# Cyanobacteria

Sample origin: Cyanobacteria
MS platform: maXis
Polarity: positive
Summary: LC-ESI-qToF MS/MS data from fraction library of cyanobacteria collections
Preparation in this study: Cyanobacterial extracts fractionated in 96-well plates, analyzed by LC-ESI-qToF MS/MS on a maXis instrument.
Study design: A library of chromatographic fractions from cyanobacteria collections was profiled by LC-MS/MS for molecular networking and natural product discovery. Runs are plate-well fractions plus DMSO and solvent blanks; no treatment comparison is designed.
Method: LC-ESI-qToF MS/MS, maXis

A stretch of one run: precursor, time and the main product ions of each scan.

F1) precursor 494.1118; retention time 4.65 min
135.1162 / 8
238.0351 / 9
339.1989 / 9
342.1240 / 12
419.1884 / 13
419.2332 / 9
422.2003 / 9
453.0881 / 11
454.0982 / 19
455.0900 / 13
455.3133 / 10
456.0821 / 11
491.0690 / 23
492.0651 / 100

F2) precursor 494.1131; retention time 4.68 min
129.0521 / 8
137.1334 / 10
172.8744 / 8
302.1573 / 10
342.1222 / 14
343.1227 / 14
415.2418 / 10
418.1442 / 12
442.4537 / 11
454.0959 / 18
455.0830 / 10
456.0839 / 22
491.0711 / 19
492.0655 / 100

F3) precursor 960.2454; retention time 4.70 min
342.1217 / 12
378.1013 / 8
452.0926 / 19
453.0947 / 7
454.0898 / 25
455.0934 / 5
456.0871 / 10
488.0689 / 40
489.0705 / 18
490.0651 / 100
491.0687 / 39
492.0634 / 64
493.0700 / 15
494.0595 / 10

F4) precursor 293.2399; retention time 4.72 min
121.0702 / 30
131.0899 / 28
135.0838 / 33
137.0753 / 28
140.1011 / 27
143.0895 / 33
160.1326 / 49
165.1254 / 28
195.1366 / 28
195.9686 / 31
213.1649 / 31
274.2190 / 26
275.2021 / 32
291.1899 / 100

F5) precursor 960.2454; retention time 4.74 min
342.1250 / 14
343.1310 / 7
378.1001 / 10
452.0927 / 5
453.0922 / 5
454.0908 / 29
455.0891 / 10
488.0704 / 40
489.0738 / 13
490.0677 / 100
491.0685 / 33
492.0640 / 62
493.0668 / 18
494.0628 / 12

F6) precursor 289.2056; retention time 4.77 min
93.0734 / 76
110.1008 / 75
114.8719 / 75
145.1102 / 78
151.0370 / 86
186.0342 / 78
220.9357 / 76
232.0533 / 90
239.1354 / 92
247.1397 / 100
252.0339 / 87
267.1476 / 78
271.1678 / 89
277.7917 / 81

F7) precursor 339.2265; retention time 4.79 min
97.0678 / 75
97.9224 / 65
197.0956 / 60
237.1489 / 75
263.1303 / 62
264.1286 / 62
270.1597 / 80
275.2375 / 73
277.2243 / 73
291.1982 / 88
294.0949 / 67
303.2289 / 100
312.0426 / 69
323.2020 / 62

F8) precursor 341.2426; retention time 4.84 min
135.1161 / 30
137.0582 / 34
148.1095 / 24
200.1519 / 22
206.0669 / 23
232.1441 / 24
277.1773 / 80
278.1850 / 30
288.1129 / 23
301.2159 / 42
303.2383 / 30
309.2192 / 31
323.1988 / 100
339.1936 / 79

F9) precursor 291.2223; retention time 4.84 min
51.0104 / 12
110.1007 / 13
125.0244 / 15
142.1200 / 16
144.1004 / 13
149.0943 / 15
159.0360 / 15
160.1293 / 15
175.1158 / 13
183.1139 / 35
220.9344 / 22
237.1241 / 15
273.2152 / 13
289.1767 / 100

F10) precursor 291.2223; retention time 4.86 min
105.0734 / 16
112.0782 / 17
117.0701 / 15
135.0792 / 18
150.9681 / 19
160.1290 / 18
173.1359 / 21
195.1176 / 20
208.9070 / 16
217.0135 / 19
219.1821 / 16
224.8505 / 23
232.9327 / 16
289.1763 / 100

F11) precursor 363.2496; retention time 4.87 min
109.1007 / 19
151.1468 / 20
157.0650 / 19
219.1821 / 27
225.1042 / 25
255.1449 / 22
291.0584 / 20
323.1852 / 27
325.1748 / 25
333.1936 / 21
337.1996 / 21
343.2146 / 21
347.3518 / 25
361.2335 / 100

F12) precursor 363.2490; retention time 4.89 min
121.0628 / 36
143.0632 / 36
147.1183 / 47
155.0901 / 41
225.1252 / 36
227.1928 / 39
231.0690 / 36
232.1107 / 36
252.1947 / 41
273.1417 / 49
281.1909 / 36
289.1506 / 46
327.2342 / 37
361.2352 / 100

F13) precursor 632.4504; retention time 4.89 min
219.0968 / 59
313.1819 / 53
315.1924 / 72
317.2160 / 59
339.1930 / 92
341.2043 / 100
353.2209 / 59
356.9139 / 56
361.2424 / 90
363.1837 / 80
379.2589 / 73
475.2794 / 63
488.3067 / 56
614.3823 / 70

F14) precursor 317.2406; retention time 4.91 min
89.8895 / 7
91.0553 / 8
126.8396 / 8
155.1034 / 7
162.9727 / 9
163.1420 / 8
180.9829 / 7
190.1297 / 8
253.2036 / 8
299.1977 / 55
300.1982 / 17
301.2158 / 8
315.1931 / 100
315.2288 / 9

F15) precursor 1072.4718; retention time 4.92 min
217.1132 / 5
245.1570 / 5
312.1579 / 6
452.0891 / 7
455.1110 / 6
459.2206 / 5
488.0634 / 8
490.0755 / 15
491.0705 / 11
565.0615 / 6
605.2820 / 100
606.2835 / 28
607.2835 / 13
746.3751 / 5

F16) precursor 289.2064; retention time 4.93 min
121.0605 / 43
128.0615 / 47
134.9980 / 38
144.0978 / 39
160.1317 / 100
171.1935 / 47
179.0367 / 53
183.9986 / 40
209.1118 / 49
219.1084 / 50
228.1954 / 53
238.9442 / 48
263.0586 / 41
287.3127 / 83

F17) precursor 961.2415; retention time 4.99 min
380.0968 / 11
452.0984 / 29
453.0909 / 13
454.0901 / 61
456.0873 / 18
457.0884 / 8
488.0734 / 23
489.0713 / 32
490.0681 / 100
491.0685 / 41
492.0647 / 91
493.0659 / 19
494.0627 / 24
495.0798 / 8

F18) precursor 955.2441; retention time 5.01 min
342.1269 / 4
378.0989 / 4
452.0927 / 36
453.0963 / 9
454.0895 / 17
455.0946 / 5
456.0949 / 6
488.0704 / 100
489.0741 / 20
490.0683 / 81
491.0690 / 15
492.0643 / 20
494.0578 / 8

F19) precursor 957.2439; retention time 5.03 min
342.1255 / 7
378.1044 / 6
452.0918 / 50
453.0949 / 12
454.0881 / 65
455.0958 / 10
456.0933 / 6
488.0713 / 89
489.0726 / 22
490.0658 / 100
491.0681 / 31
492.0643 / 37
493.0676 / 10
494.0650 / 7

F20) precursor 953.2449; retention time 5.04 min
342.1202 / 7
378.0975 / 4
452.0916 / 50
453.0963 / 12
454.0896 / 29
455.0927 / 7
456.0846 / 5
487.9089 / 4
488.0712 / 94
489.0735 / 21
490.0674 / 100
491.0684 / 19
492.0617 / 27
635.3027 / 4

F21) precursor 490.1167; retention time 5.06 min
148.0877 / 6
236.0835 / 6
290.0955 / 6
342.1230 / 8
343.1284 / 9
378.0966 / 15
383.1442 / 8
442.1905 / 7
452.0930 / 66
453.0909 / 7
454.0922 / 21
455.0914 / 12
456.0938 / 17
488.0691 / 100

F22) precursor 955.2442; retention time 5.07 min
342.1226 / 15
378.1042 / 12
452.0933 / 49
453.0959 / 23
454.0875 / 50
455.0928 / 14
456.0844 / 27
488.0683 / 100
489.0694 / 29
490.0670 / 95
491.0674 / 20
492.0616 / 36
493.0893 / 7
495.0581 / 6

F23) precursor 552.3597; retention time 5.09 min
125.0957 / 57
179.0797 / 68
204.0896 / 63
233.1427 / 71
276.1370 / 87
287.0099 / 61
291.1743 / 82
340.1626 / 60
349.0864 / 59
376.1072 / 68
397.2145 / 100
504.4795 / 65
509.1163 / 96
549.3475 / 60

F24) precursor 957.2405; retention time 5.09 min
342.1217 / 11
343.1287 / 8
378.0958 / 9
452.0934 / 50
453.1004 / 14
454.0903 / 38
455.0896 / 14
488.0686 / 79
489.0721 / 27
490.0677 / 100
491.0717 / 18
492.0639 / 33
493.0626 / 21
494.0565 / 9

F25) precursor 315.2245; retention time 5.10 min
107.0861 / 34
131.0864 / 29
135.0492 / 29
135.0746 / 26
144.8539 / 30
147.1233 / 27
203.1272 / 27
236.1021 / 29
257.0878 / 31
275.9278 / 29
294.0504 / 29
299.2000 / 98
313.1756 / 100
313.2314 / 27

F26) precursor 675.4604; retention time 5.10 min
339.1624 / 100
340.1631 / 42
341.2059 / 55
353.2994 / 12
357.1738 / 96
358.1765 / 26
359.1787 / 24
361.2351 / 17
363.1987 / 15
363.2498 / 11
375.1833 / 23
376.1931 / 14
453.2165 / 11
657.3843 / 20

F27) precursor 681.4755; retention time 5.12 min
200.9523 / 8
222.1055 / 7
255.0342 / 7
257.1357 / 7
285.1824 / 7
339.1657 / 10
341.2057 / 11
357.1769 / 10
360.2148 / 7
363.1904 / 100
363.2532 / 32
364.1951 / 23
375.0969 / 8
488.1060 / 8

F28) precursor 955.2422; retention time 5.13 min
265.0185 / 6
452.0923 / 43
453.0972 / 11
454.0938 / 16
456.0923 / 6
488.0716 / 100
489.0670 / 26
490.0690 / 93
491.0686 / 17
492.0650 / 33
493.0690 / 8
494.1157 / 7
552.2972 / 11
809.0261 / 5

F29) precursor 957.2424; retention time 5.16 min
248.1595 / 8
452.0923 / 33
453.0874 / 8
454.0930 / 30
455.0963 / 9
456.0911 / 11
488.0720 / 34
489.0764 / 24
490.0657 / 100
491.0692 / 31
492.0639 / 26
494.0576 / 8
552.3011 / 15
923.5171 / 8

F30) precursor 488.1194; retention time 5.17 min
129.0479 / 19
132.0464 / 14
213.1333 / 15
229.0808 / 15
254.1710 / 15
342.1260 / 32
343.1433 / 17
365.1444 / 20
437.2096 / 14
442.1888 / 18
443.2010 / 14
452.0965 / 100
453.1005 / 26
454.0920 / 98

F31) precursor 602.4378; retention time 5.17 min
153.0712 / 26
157.0652 / 26
167.0661 / 28
213.1043 / 29
278.1361 / 64
291.1748 / 28
301.2146 / 29
321.1841 / 33
347.2264 / 83
364.0964 / 26
365.2392 / 100
366.2371 / 34
514.7616 / 33
517.7997 / 35

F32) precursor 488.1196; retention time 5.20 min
175.1449 / 10
201.1441 / 10
253.1882 / 9
275.1186 / 9
329.0643 / 9
337.1710 / 14
342.1226 / 19
345.1964 / 8
357.1512 / 9
442.1934 / 12
452.0921 / 100
453.0956 / 45
454.0905 / 63
455.0967 / 13

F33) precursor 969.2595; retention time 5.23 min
356.1355 / 18
452.0918 / 38
453.0911 / 15
454.0916 / 38
468.1057 / 29
488.0693 / 59
490.0650 / 59
492.0667 / 19
502.0851 / 100
503.0844 / 22
504.0830 / 79
505.0822 / 17
506.0783 / 26
507.0903 / 16

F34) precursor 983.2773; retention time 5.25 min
341.2010 / 9
356.1421 / 15
466.1106 / 32
467.1074 / 9
468.0963 / 14
469.1120 / 8
470.1053 / 6
502.0858 / 83
503.0872 / 19
504.0825 / 100
504.1564 / 6
505.0840 / 24
506.0779 / 43
507.0755 / 6

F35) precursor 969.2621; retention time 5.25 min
356.1398 / 16
452.0915 / 43
454.0887 / 29
466.1066 / 19
488.0700 / 100
489.0752 / 16
490.0681 / 53
492.0598 / 52
502.0847 / 63
503.0885 / 30
504.0811 / 95
505.0810 / 28
506.0796 / 40
675.3856 / 17

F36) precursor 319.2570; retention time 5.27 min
242.2825 / 5
301.2144 / 100
302.2176 / 17
316.1968 / 3
317.2078 / 10

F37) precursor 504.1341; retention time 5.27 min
178.1231 / 9
191.1736 / 5
356.1404 / 14
357.1429 / 7
374.1834 / 7
392.1207 / 8
394.1252 / 7
407.1840 / 8
417.6573 / 6
466.1057 / 11
467.1113 / 7
468.1067 / 11
479.3877 / 6
502.0861 / 100

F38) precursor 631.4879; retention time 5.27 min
206.1136 / 13
317.1786 / 72
318.1833 / 14
333.2009 / 14
335.1895 / 100
336.1925 / 22
353.1963 / 31
354.2105 / 9
371.2080 / 18
595.3978 / 26
596.4137 / 9
597.4050 / 13
613.4121 / 39
614.4161 / 18

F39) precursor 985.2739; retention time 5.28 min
356.1405 / 12
392.1140 / 6
466.1084 / 21
467.1122 / 5
468.1065 / 19
469.1031 / 6
470.1041 / 7
502.0857 / 63
503.0873 / 21
504.0832 / 100
505.0827 / 21
506.0806 / 42
507.0803 / 10
508.0744 / 6

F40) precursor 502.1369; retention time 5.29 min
179.1272 / 17
191.0553 / 21
334.2028 / 19
356.1384 / 79
357.1432 / 19
392.1184 / 22
393.1169 / 18
405.9081 / 20
466.1071 / 100
467.1093 / 36
468.1045 / 54
469.1096 / 25
471.2625 / 21
500.3039 / 18

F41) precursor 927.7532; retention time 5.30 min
317.1779 / 52
318.1813 / 14
319.1824 / 5
335.1887 / 67
336.1918 / 20
341.2052 / 17
353.1998 / 33
354.2041 / 6
595.4012 / 7
613.4131 / 9
614.4144 / 6
631.4250 / 100
632.4274 / 35
633.4299 / 11

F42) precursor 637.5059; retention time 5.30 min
319.2199 / 13
321.1709 / 3
323.1973 / 12
324.2015 / 5
339.1904 / 3
341.2063 / 100
342.2095 / 29
343.2189 / 4
581.8420 / 3
634.3992 / 7
634.4171 / 4
635.4297 / 3

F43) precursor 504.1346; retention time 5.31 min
178.1229 / 5
219.0553 / 4
356.1408 / 9
392.1157 / 5
466.1066 / 12
467.1080 / 7
468.1063 / 7
470.1071 / 3
502.0857 / 100

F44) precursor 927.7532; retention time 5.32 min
317.1775 / 77
318.1861 / 24
335.1881 / 85
336.1908 / 28
339.1791 / 13
341.2036 / 17
353.1968 / 38
354.2012 / 17
371.2095 / 16
504.0797 / 13
613.4138 / 20
631.4236 / 100
632.4277 / 56
633.4272 / 22

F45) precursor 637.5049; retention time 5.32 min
209.8743 / 5
319.2249 / 7
320.1851 / 5
320.2272 / 7
323.1977 / 12
338.1830 / 7
339.1825 / 7
340.2057 / 6
340.8042 / 5
341.2070 / 100
342.2089 / 29
343.2209 / 13
351.1779 / 5
635.3992 / 8

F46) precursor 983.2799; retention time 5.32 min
356.1405 / 14
392.1170 / 6
394.1071 / 3
466.1088 / 25
467.1096 / 6
468.1048 / 11
469.1065 / 4
470.1023 / 4
502.0837 / 99
503.0878 / 27
504.0826 / 100
505.0833 / 26
506.0814 / 29

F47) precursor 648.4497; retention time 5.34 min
148.0374 / 4
279.2036 / 8
379.2579 / 100
380.2605 / 21
381.2630 / 4
473.2598 / 4
630.3726 / 10
631.3751 / 5

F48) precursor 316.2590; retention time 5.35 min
113.0937 / 10
117.0701 / 11
128.0616 / 13
153.0388 / 12
158.9631 / 9
161.1279 / 12
249.1578 / 13
256.1440 / 11
258.2084 / 10
277.3206 / 9
292.0607 / 11
301.2143 / 100
313.2170 / 11
314.1791 / 14

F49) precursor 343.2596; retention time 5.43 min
94.9656 / 10
157.0918 / 7
165.0890 / 8
237.2520 / 7
277.1906 / 7
291.1392 / 7
322.1601 / 8
323.1608 / 7
323.1981 / 15
325.2106 / 36
326.2171 / 9
331.8566 / 7
341.2060 / 100
341.2673 / 7

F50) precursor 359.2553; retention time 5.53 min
104.0479 / 61
123.1182 / 71
169.8034 / 60
192.0989 / 62
214.9138 / 65
227.1115 / 56
239.1716 / 60
280.1337 / 65
292.9280 / 61
296.2064 / 58
300.1299 / 62
313.1708 / 59
323.1576 / 59
343.1737 / 100

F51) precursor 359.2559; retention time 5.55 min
109.0694 / 61
131.0896 / 77
134.1024 / 69
143.0344 / 78
154.0346 / 67
167.0842 / 71
187.1889 / 72
229.0798 / 63
255.1414 / 74
258.1217 / 61
304.3119 / 76
317.0950 / 67
343.2346 / 65
357.2020 / 100

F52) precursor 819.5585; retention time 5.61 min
135.0511 / 4
183.0713 / 4
219.0700 / 4
311.1531 / 5
321.1463 / 12
322.1520 / 8
381.1510 / 4
407.8385 / 4
409.2058 / 4
421.2316 / 100
422.2370 / 23
423.2348 / 5
714.3390 / 4
753.3596 / 4

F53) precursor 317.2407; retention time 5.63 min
62.8896 / 16
218.1023 / 13
232.0498 / 14
232.1408 / 15
241.0124 / 15
243.1330 / 14
280.0008 / 13
299.1966 / 25
301.2133 / 100
301.2667 / 14
302.2124 / 22
315.1980 / 25
315.2192 / 56
315.3050 / 18

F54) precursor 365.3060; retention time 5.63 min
151.0738 / 15
165.0859 / 23
167.1075 / 14
198.0656 / 14
205.1623 / 14
207.1409 / 23
208.1628 / 16
263.1949 / 22
331.1906 / 15
336.7357 / 14
347.2539 / 100
348.2581 / 17
349.2142 / 23
363.2057 / 14

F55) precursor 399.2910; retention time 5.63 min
111.0819 / 10
137.0937 / 10
142.0890 / 10
199.0732 / 64
208.1254 / 9
211.1156 / 9
239.0857 / 10
299.1634 / 100
300.1660 / 33
319.2247 / 13
322.6752 / 10
355.1528 / 9
378.9402 / 13
388.1126 / 11

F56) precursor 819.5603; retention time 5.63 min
321.1454 / 10
421.2326 / 100
421.4231 / 4
422.2353 / 19
423.2403 / 4

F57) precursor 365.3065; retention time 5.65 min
111.0461 / 28
138.9823 / 30
152.0873 / 34
165.0909 / 59
194.1323 / 41
241.1573 / 30
255.1222 / 42
319.2608 / 41
341.1455 / 30
347.2583 / 100
348.2610 / 36
349.2081 / 54
350.2757 / 29
363.2495 / 87

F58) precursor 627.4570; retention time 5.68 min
137.1333 / 8
169.0576 / 8
309.1733 / 8
317.2086 / 25
333.1750 / 59
333.2396 / 8
334.1763 / 22
336.2538 / 11
339.1894 / 10
351.1825 / 100
352.1833 / 29
353.1794 / 8
369.1937 / 44
480.2680 / 8

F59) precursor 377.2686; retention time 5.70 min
109.0612 / 42
191.0361 / 42
215.1270 / 45
257.0979 / 47
285.2222 / 42
317.2096 / 62
333.1685 / 62
334.1764 / 82
339.1880 / 87
351.1874 / 66
352.1871 / 50
354.1936 / 42
355.1866 / 51
375.2449 / 100

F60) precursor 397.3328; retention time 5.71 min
199.0697 / 3
283.1903 / 5
295.1861 / 4
317.2088 / 100
318.2137 / 21
319.2169 / 8
323.2133 / 3
379.2882 / 4
380.2791 / 3
395.2820 / 3
